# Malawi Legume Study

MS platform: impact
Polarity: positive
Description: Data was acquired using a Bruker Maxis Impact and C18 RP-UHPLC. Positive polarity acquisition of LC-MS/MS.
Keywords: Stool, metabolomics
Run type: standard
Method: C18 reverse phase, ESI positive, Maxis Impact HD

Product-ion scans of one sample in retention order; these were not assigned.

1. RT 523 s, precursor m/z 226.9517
• 90.975/100
• 117.981/13
• 120.941/5
• 158.964/10
• 159.968/8
• 161.968/6
• 184.885/7
• 184.981/4
• 185.085/8
• 188.074/6
• 203.825/9
• 225.112/6

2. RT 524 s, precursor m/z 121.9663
• 82.062/9
• 107.061/17
• 121.966/100

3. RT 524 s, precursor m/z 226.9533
• 90.976/100
• 95.085/9
• 97.078/6
• 125.029/8
• 140.995/6
• 145.086/6
• 158.966/23
• 159.969/9
• 161.967/5
• 171.064/9
• 180.069/10
• 182.890/6
• 200.973/5
• 203.004/7

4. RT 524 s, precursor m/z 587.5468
• 80.950/11
• 123.121/14
• 155.023/9
• 184.886/12
• 186.126/15
• 190.002/12
• 216.926/23
• 235.168/10
• 244.168/9
• 337.105/13
• 352.795/9
• 467.304/10
• 570.437/10
• 587.554/100

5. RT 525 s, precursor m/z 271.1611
• 106.085/16
• 129.983/12
• 131.074/14
• 148.081/14
• 173.088/17
• 183.011/17
• 184.888/15
• 189.114/35
• 190.101/14
• 204.984/16
• 212.035/11
• 213.125/13
• 229.105/25
• 230.141/100

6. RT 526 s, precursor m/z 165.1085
• 83.061/3
• 84.043/9
• 96.041/3
• 107.062/12
• 111.086/4
• 120.046/3
• 122.054/3
• 123.090/6
• 124.087/100
• 125.071/7
• 125.090/11
• 129.101/4
• 150.063/4
• 150.087/4

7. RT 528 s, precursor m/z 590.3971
• 81.030/7
• 117.090/8
• 175.134/4
• 184.890/5
• 186.123/11
• 233.175/5
• 244.163/3
• 247.831/5
• 467.311/3
• 587.547/92
• 588.391/3
• 588.549/42
• 588.876/4
• 590.400/100

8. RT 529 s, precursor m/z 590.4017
• 81.030/17
• 117.090/12
• 186.124/9
• 215.144/4
• 233.174/3
• 587.404/3
• 587.451/6
• 587.549/100
• 588.423/3
• 588.550/47
• 588.887/6
• 590.399/83

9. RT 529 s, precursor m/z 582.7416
• 81.034/67
• 87.042/69
• 117.091/100
• 135.005/58
• 175.128/47
• 184.885/46
• 215.168/56
• 226.947/58
• 263.200/63
• 263.958/54
• 302.205/49
• 369.235/56
• 370.843/55
• 380.260/50

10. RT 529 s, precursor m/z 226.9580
• 80.947/8
• 83.085/5
• 90.977/100
• 117.977/6
• 158.962/38
• 163.001/9
• 172.061/7
• 174.070/5
• 186.988/10
• 211.114/5

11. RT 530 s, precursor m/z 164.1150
• 105.031/7
• 107.057/11
• 119.958/7
• 121.070/5
• 123.092/6
• 124.086/100
• 125.071/13
• 147.095/8
• 148.084/36
• 162.040/10
• 164.113/25

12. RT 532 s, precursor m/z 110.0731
• 88.004/7
• 93.044/7
• 96.994/6
• 97.008/20
• 106.014/12
• 110.071/100

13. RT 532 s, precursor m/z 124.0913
• 83.060/100

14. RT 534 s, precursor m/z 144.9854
• 85.040/4
• 121.966/100
• 122.967/3
• 123.961/4
• 131.962/11

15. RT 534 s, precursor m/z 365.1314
• 80.948/7
• 82.946/3
• 90.976/4
• 184.888/8
• 197.980/3
• 201.137/3
• 226.952/18
• 233.106/4
• 252.851/3
• 282.134/3
• 283.345/3
• 298.974/3
• 348.317/4
• 365.136/100

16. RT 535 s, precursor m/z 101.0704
• 83.085/11
• 101.071/100

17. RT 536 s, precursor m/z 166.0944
• 83.061/2
• 84.060/2
• 107.061/3
• 108.064/2
• 124.059/2
• 124.087/71
• 125.083/5
• 126.074/3
• 135.098/2
• 148.090/6
• 166.097/100

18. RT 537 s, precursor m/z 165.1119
• 81.045/3
• 83.060/8
• 85.039/3
• 106.069/4
• 107.057/3
• 109.075/4
• 123.091/6
• 124.086/100
• 125.071/14
• 148.086/24
• 149.095/5
• 165.111/74

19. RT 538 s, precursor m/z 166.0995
• 81.042/4
• 84.043/4
• 107.057/3
• 124.087/77
• 125.080/8
• 146.084/2
• 147.087/3
• 148.083/3
• 166.098/100

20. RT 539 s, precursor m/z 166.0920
• 107.061/3
• 124.086/100
• 125.077/11
• 148.089/5
• 149.086/5

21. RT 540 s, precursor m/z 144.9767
• 85.037/3
• 121.965/100
• 123.962/4
• 131.962/10

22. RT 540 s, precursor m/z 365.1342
• 87.043/4
• 90.979/13
• 123.041/3
• 135.116/3
• 162.996/6
• 170.037/4
• 226.951/9
• 260.927/4
• 319.159/3
• 320.820/4
• 323.112/4
• 348.142/4
• 363.193/4
• 365.137/100

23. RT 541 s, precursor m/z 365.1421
• 89.062/2
• 90.977/9
• 158.966/5
• 170.968/3
• 184.891/3
• 187.071/2
• 191.017/2
• 226.952/11
• 230.984/2
• 232.154/2
• 305.201/2
• 321.133/2
• 363.113/2
• 365.138/100

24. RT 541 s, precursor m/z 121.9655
• 101.896/15
• 121.965/100

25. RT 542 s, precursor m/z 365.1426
• 90.977/100
• 137.057/14
• 148.013/24
• 158.964/55
• 184.887/41
• 198.071/14
• 226.954/76
• 227.961/14
• 252.877/16
• 295.089/18
• 298.866/17
• 363.145/14
• 363.172/23
• 363.263/19

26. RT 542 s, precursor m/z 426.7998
• 87.963/20
• 90.975/100
• 100.110/18
• 128.080/19
• 158.963/31
• 209.105/18
• 226.947/24
• 238.110/20
• 242.848/24
• 258.904/21
• 284.822/26
• 313.191/22
• 360.222/19
• 425.271/19

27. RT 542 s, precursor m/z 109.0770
• 108.077/12
• 108.518/7
• 109.075/100

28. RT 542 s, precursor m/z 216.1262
• 80.949/32
• 90.974/100
• 124.087/14
• 159.060/16
• 175.096/23
• 202.040/15
• 203.012/18
• 214.120/20

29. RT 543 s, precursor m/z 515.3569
• 137.059/8
• 173.987/11
• 184.884/11
• 190.901/9
• 242.001/9
• 321.913/9
• 327.039/11
• 331.942/12
• 352.817/12
• 393.201/8
• 425.178/8
• 451.226/9
• 469.019/10
• 515.358/100

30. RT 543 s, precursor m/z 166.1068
• 84.044/7
• 85.046/3
• 124.087/100
• 125.076/15
• 126.059/4
• 148.086/15
• 149.090/6
• 149.857/4
• 162.177/4

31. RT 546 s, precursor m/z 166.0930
• 107.057/8
• 124.087/100
• 125.072/15
• 148.088/9
• 149.081/4

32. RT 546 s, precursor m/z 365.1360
• 82.944/3
• 90.976/17
• 121.030/4
• 153.131/3
• 158.964/10
• 184.887/3
• 213.990/4
• 226.949/13
• 230.984/4
• 247.048/3
• 278.162/5
• 342.983/4
• 363.172/5
• 365.135/100

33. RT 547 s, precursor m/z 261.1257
• 90.976/100
• 126.027/76
• 192.019/28
• 196.064/39
• 202.137/27
• 243.153/39
• 246.860/28
• 259.201/25

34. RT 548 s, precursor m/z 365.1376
• 80.949/4
• 90.975/16
• 148.009/4
• 158.961/10
• 184.889/14
• 218.123/4
• 226.952/23
• 252.874/5
• 253.925/4
• 256.965/4
• 281.103/4
• 284.837/3
• 363.156/5
• 365.136/100

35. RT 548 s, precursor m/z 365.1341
• 90.976/21
• 158.960/10
• 159.973/2
• 172.973/2
• 184.885/4
• 226.950/16
• 227.957/2
• 234.957/2
• 252.879/6
• 312.956/3
• 319.039/3
• 321.030/2
• 321.811/2
• 365.137/100

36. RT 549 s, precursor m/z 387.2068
• 80.949/20
• 147.013/16
• 148.938/23
• 152.010/34
• 158.027/18
• 216.923/30
• 219.924/16
• 237.113/18
• 341.189/42
• 342.197/14
• 344.114/14
• 372.347/20
• 385.266/100
• 385.683/32

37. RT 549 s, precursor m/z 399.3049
• 104.971/5
• 123.039/5
• 147.015/6
• 184.892/15
• 263.960/6
• 265.146/6
• 282.825/5
• 283.106/5
• 302.829/7
• 308.286/6
• 329.241/8
• 397.250/6
• 397.284/14
• 399.307/100

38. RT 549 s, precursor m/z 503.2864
• 87.046/7
• 162.993/7
• 165.010/8
• 175.041/7
• 185.902/12
• 234.017/7
• 242.847/7
• 253.921/10
• 283.047/8
• 478.292/7
• 501.268/7
• 501.350/14
• 501.374/15
• 503.285/100

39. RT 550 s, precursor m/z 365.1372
• 90.976/18
• 123.041/3
• 137.058/3
• 148.010/3
• 158.964/9
• 175.134/3
• 180.052/3
• 184.874/4
• 226.951/18
• 254.104/4
• 298.971/3
• 363.214/6
• 363.266/3
• 365.137/100

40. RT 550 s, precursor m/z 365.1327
• 90.977/29
• 99.042/6
• 147.014/3
• 158.960/6
• 184.890/7
• 219.057/3
• 219.106/3
• 226.950/20
• 232.840/4
• 252.887/4
• 298.992/3
• 320.859/4
• 363.177/7
• 365.136/100

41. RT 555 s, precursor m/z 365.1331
• 82.943/4
• 90.975/3
• 123.040/1
• 158.965/5
• 162.995/4
• 184.888/3
• 196.066/2
• 226.950/14
• 269.137/2
• 282.073/2
• 292.125/2
• 363.169/2
• 363.213/1
• 365.135/100

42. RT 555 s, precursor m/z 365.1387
• 90.977/16
• 158.965/11
• 162.995/2
• 189.100/2
• 226.953/11
• 228.954/2
• 230.995/2
• 233.025/2
• 307.222/2
• 339.868/3
• 341.190/3
• 363.115/2
• 363.232/2
• 365.137/100

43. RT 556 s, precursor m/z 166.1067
• 107.062/4
• 124.033/3
• 124.087/100
• 125.083/13
• 148.086/9

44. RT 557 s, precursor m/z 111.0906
• 97.009/38
• 98.000/13
• 105.993/15
• 106.019/35
• 109.066/15
• 111.092/100

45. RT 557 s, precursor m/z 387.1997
• 80.948/6
• 123.040/9
• 169.034/12
• 184.892/5
• 190.021/6
• 190.990/4
• 191.012/10
• 216.924/5
• 252.877/7
• 270.880/5
• 385.193/5
• 385.255/25
• 385.294/21
• 387.200/100

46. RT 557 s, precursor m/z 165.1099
• 82.063/4
• 83.059/9
• 107.061/15
• 124.087/100
• 124.132/5
• 125.085/8
• 135.087/4
• 148.087/16
• 149.079/7
• 165.109/55

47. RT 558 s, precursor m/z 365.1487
• 90.977/100
• 115.077/18
• 142.999/17
• 158.963/96
• 226.951/89
• 227.091/15
• 231.105/14
• 233.024/15
• 237.103/18
• 252.879/31
• 281.141/13
• 291.165/15
• 338.876/14
• 363.173/14

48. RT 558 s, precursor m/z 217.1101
• 80.947/100
• 90.976/53
• 119.068/22
• 136.082/10
• 146.062/9
• 149.071/8
• 152.105/9
• 170.958/8
• 176.117/8
• 177.065/15
• 178.147/9
• 195.093/13
• 200.119/12

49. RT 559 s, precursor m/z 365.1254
• 82.943/16
• 87.043/19
• 90.976/100
• 120.987/16
• 158.964/84
• 184.889/27
• 226.952/87
• 227.955/16
• 229.999/15
• 237.108/16
• 243.093/14
• 252.082/14
• 306.121/16
• 363.152/15

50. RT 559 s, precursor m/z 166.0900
• 83.059/3
• 84.057/4
• 107.059/10
• 124.087/100
• 125.069/13
• 125.086/6
• 148.084/8

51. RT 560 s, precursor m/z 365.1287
• 80.947/10
• 82.944/8
• 90.977/44
• 158.963/69
• 159.965/18
• 184.890/9
• 226.951/100
• 233.029/9
• 248.116/8
• 294.949/10
• 297.124/10
• 346.168/8
• 363.176/13
• 363.258/13

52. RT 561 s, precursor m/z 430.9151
• 90.977/21
• 108.993/12
• 126.027/10
• 158.960/18
• 184.890/12
• 191.020/11
• 197.081/11
• 213.951/13
• 226.952/100
• 259.004/13
• 366.137/14
• 428.237/10
• 428.303/20
• 429.289/38

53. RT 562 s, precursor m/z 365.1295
• 90.974/10
• 158.962/11
• 162.964/2
• 163.006/3
• 184.889/5
• 191.018/4
• 226.950/17
• 246.121/2
• 293.193/2
• 345.827/2
• 363.068/2
• 363.181/3
• 363.252/4
• 365.134/100

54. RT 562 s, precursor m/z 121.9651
• 79.058/12
• 81.043/18
• 95.059/21
• 103.956/19
• 121.966/100

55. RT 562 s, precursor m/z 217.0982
• 80.947/100
• 82.948/17
• 90.978/62
• 119.062/18
• 158.098/10
• 160.036/12
• 160.102/9
• 172.083/12
• 173.125/17
• 175.096/9
• 177.092/15

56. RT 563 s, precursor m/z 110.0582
• 93.046/100
• 97.009/93
• 98.014/79
• 106.014/93
• 106.027/89

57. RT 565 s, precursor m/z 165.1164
• 82.048/4
• 83.059/6
• 84.044/6
• 99.134/7
• 107.063/7
• 123.096/6
• 124.087/100
• 125.064/3
• 125.086/12
• 148.051/6
• 148.088/17
• 149.079/3
• 149.093/4

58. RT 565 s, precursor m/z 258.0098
• 82.945/5
• 83.085/8
• 87.976/10
• 90.976/100
• 105.011/5
• 107.971/8
• 129.055/7
• 149.104/6
• 163.086/5
• 174.091/10
• 187.094/6
• 190.022/6
• 203.118/7
• 240.738/6

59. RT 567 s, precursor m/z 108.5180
• 108.081/100

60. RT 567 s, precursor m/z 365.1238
• 90.973/42
• 158.962/100
• 162.913/18
• 177.129/16
• 179.069/17
• 184.868/13
• 219.100/13
• 226.950/50
• 227.051/18
• 243.100/56
• 275.157/14
• 291.161/14
• 296.085/14
• 305.048/16

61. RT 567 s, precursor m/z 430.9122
• 80.949/11
• 90.978/85
• 111.040/9
• 158.963/60
• 207.136/8
• 226.950/100
• 227.960/9
• 230.239/9
• 296.891/11
• 383.801/13
• 385.951/10
• 428.286/10
• 428.312/16
• 429.280/43

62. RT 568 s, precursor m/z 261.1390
• 80.946/34
• 90.977/100
• 126.027/56
• 158.962/55
• 177.111/48
• 191.019/41
• 215.945/55
• 217.864/34
• 219.127/25

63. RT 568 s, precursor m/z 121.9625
• 82.065/10
• 87.936/14
• 95.064/7
• 98.948/9
• 107.054/10
• 121.964/100

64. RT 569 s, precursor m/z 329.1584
• 90.976/78
• 105.002/15
• 108.990/19
• 149.058/11
• 158.956/7
• 183.062/10
• 199.958/8
• 207.126/10
• 208.091/6
• 215.987/6
• 272.149/8
• 285.172/6
• 311.150/7
• 329.158/100

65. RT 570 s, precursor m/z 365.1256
• 90.974/35
• 91.981/23
• 139.109/13
• 152.962/9
• 158.963/79
• 159.175/9
• 160.971/11
• 163.002/10
• 226.951/100
• 242.116/10
• 250.876/10
• 293.139/11
• 320.817/10
• 363.169/35

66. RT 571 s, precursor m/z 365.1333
• 80.949/7
• 90.976/29
• 124.086/4
• 158.964/19
• 169.023/5
• 226.947/13
• 228.079/4
• 228.886/4
• 243.101/6
• 265.123/7
• 279.147/5
• 296.082/4
• 363.177/5
• 365.136/100

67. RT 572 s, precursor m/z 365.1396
• 90.975/12
• 132.976/2
• 158.928/3
• 159.001/3
• 159.972/2
• 184.888/3
• 207.101/2
• 225.115/2
• 226.952/17
• 231.010/2
• 231.109/3
• 321.927/2
• 363.190/3
• 365.137/100

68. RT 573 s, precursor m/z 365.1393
• 90.976/20
• 98.071/2
• 121.065/2
• 158.963/6
• 199.080/2
• 207.099/2
• 226.949/10
• 229.027/1
• 275.133/2
• 281.145/2
• 310.950/2
• 314.842/2
• 361.120/2
• 365.137/100

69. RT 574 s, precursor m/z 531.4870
• 80.949/5
• 90.977/9
• 148.009/6
• 158.964/8
• 223.957/4
• 226.951/61
• 227.959/6
• 233.022/4
• 330.065/4
• 331.938/6
• 436.940/8
• 529.296/4
• 529.442/4
• 531.487/100

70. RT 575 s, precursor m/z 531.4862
• 90.976/8
• 133.078/2
• 158.965/7
• 191.012/3
• 226.952/20
• 260.961/2
• 263.942/2
• 380.961/2
• 397.204/2
• 454.955/2
• 477.507/2
• 528.410/3
• 529.430/6
• 531.486/100

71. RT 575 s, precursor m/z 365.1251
• 90.974/80
• 99.078/22
• 137.060/22
• 147.851/22
• 158.964/100
• 176.970/20
• 226.949/90
• 230.989/24
• 234.973/22
• 252.873/25
• 295.892/30
• 361.718/19
• 363.155/28
• 363.235/24

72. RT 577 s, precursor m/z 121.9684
• 121.966/100
• 122.073/10
• 122.096/51

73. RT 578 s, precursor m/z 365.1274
• 80.949/21
• 90.975/57
• 123.017/14
• 129.987/11
• 158.963/95
• 170.028/11
• 180.027/17
• 218.890/11
• 226.952/100
• 243.104/23
• 282.256/14
• 291.116/13
• 318.764/13
• 363.177/11

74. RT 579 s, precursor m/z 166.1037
• 84.044/5
• 124.087/100
• 125.071/6
• 148.086/7

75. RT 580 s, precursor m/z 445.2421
• 141.054/7
• 147.017/12
• 195.967/6
• 226.954/18
• 229.870/6
• 281.963/6
• 284.908/6
• 331.944/14
• 377.231/6
• 399.233/11
• 400.231/6
• 443.229/8
• 443.336/62
• 445.244/100

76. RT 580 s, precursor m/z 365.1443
• 80.947/11
• 90.977/58
• 158.963/79
• 184.888/11
• 195.974/12
• 207.070/14
• 218.200/18
• 226.949/100
• 243.096/33
• 321.916/12
• 329.251/14
• 363.138/18
• 363.176/11
• 363.202/18

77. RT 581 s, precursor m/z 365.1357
• 82.945/2
• 90.975/10
• 101.108/2
• 158.963/16
• 159.973/2
• 191.011/2
• 195.968/2
• 226.952/17
• 247.982/2
• 293.131/2
• 319.217/2
• 363.174/3
• 363.415/2
• 365.135/100

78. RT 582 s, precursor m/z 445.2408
• 87.977/4
• 169.031/5
• 179.072/5
• 226.949/7
• 243.938/5
• 263.955/11
• 342.192/5
• 371.237/5
• 399.248/9
• 442.405/4
• 443.208/10
• 443.268/10
• 443.331/42
• 445.239/100

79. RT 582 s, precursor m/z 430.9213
• 90.976/47
• 91.978/7
• 158.964/24
• 214.004/9
• 226.951/100
• 227.022/11
• 235.040/19
• 287.861/8
• 303.059/7
• 362.926/8
• 428.308/30
• 429.185/7
• 429.279/33
• 429.314/19

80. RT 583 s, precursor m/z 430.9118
• 90.975/29
• 107.971/7
• 158.963/15
• 184.890/13
• 216.925/7
• 226.950/100
• 227.951/9
• 231.099/7
• 252.887/8
• 360.969/13
• 362.933/9
• 428.302/14
• 428.975/7
• 429.285/57

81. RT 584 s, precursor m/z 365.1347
• 87.975/2
• 90.976/12
• 158.838/3
• 158.966/17
• 162.124/2
• 163.000/3
• 177.084/2
• 226.915/3
• 226.952/28
• 227.949/2
• 228.928/2
• 243.099/3
• 250.008/2
• 365.134/100

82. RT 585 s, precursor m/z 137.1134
• 80.945/85
• 109.072/100
• 119.058/89

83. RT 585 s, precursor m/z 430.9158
• 87.976/7
• 90.978/27
• 158.964/18
• 162.996/7
• 216.922/11
• 226.949/100
• 261.113/8
• 321.022/7
• 361.230/7
• 362.921/8
• 363.866/5
• 428.324/11
• 429.226/5
• 429.286/20

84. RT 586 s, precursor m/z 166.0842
• 83.060/4
• 107.060/3
• 124.086/100
• 125.087/9
• 148.086/10

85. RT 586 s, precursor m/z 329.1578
• 83.013/8
• 87.980/8
• 90.975/42
• 105.001/7
• 148.014/10
• 158.963/37
• 159.953/8
• 191.012/7
• 195.101/8
• 201.014/7
• 207.116/7
• 261.139/6
• 284.149/6
• 329.155/100

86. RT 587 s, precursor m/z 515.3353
• 90.976/64
• 121.064/66
• 141.083/68
• 175.953/94
• 177.004/68
• 195.975/100
• 209.074/66
• 245.108/83
• 263.962/87
• 379.915/66
• 399.938/87
• 445.221/79
• 469.202/70
• 513.235/87

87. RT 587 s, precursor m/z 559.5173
• 158.962/16
• 191.000/7
• 193.970/7
• 226.953/7
• 245.092/7
• 251.900/7
• 265.092/10
• 294.945/7
• 306.259/9
• 335.102/7
• 395.182/8
• 406.861/7
• 557.370/9
• 559.516/100

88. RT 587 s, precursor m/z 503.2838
• 101.070/15
• 135.004/6
• 166.096/7
• 231.096/6
• 337.100/8
• 337.244/6
• 351.178/8
• 394.156/7
• 399.240/9
• 408.173/7
• 500.281/9
• 501.259/12
• 501.333/29
• 503.282/100

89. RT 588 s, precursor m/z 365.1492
• 90.977/90
• 105.004/14
• 125.064/11
• 148.993/12
• 158.963/83
• 182.110/18
• 226.921/16
• 226.952/100
• 237.967/11
• 297.154/11
• 298.964/21
• 306.170/11
• 360.662/11
• 363.156/14

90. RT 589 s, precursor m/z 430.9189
• 90.977/36
• 158.941/12
• 158.961/10
• 159.927/6
• 162.997/7
• 216.091/6
• 216.928/7
• 226.952/100
• 235.964/7
• 293.111/7
• 310.321/7
• 428.140/7
• 428.309/8
• 429.292/31

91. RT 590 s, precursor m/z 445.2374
• 80.947/8
• 90.976/15
• 107.966/6
• 163.003/6
• 195.970/9
• 263.957/6
• 292.988/5
• 315.100/11
• 341.191/6
• 399.232/21
• 399.940/5
• 443.239/6
• 443.331/36
• 445.239/100
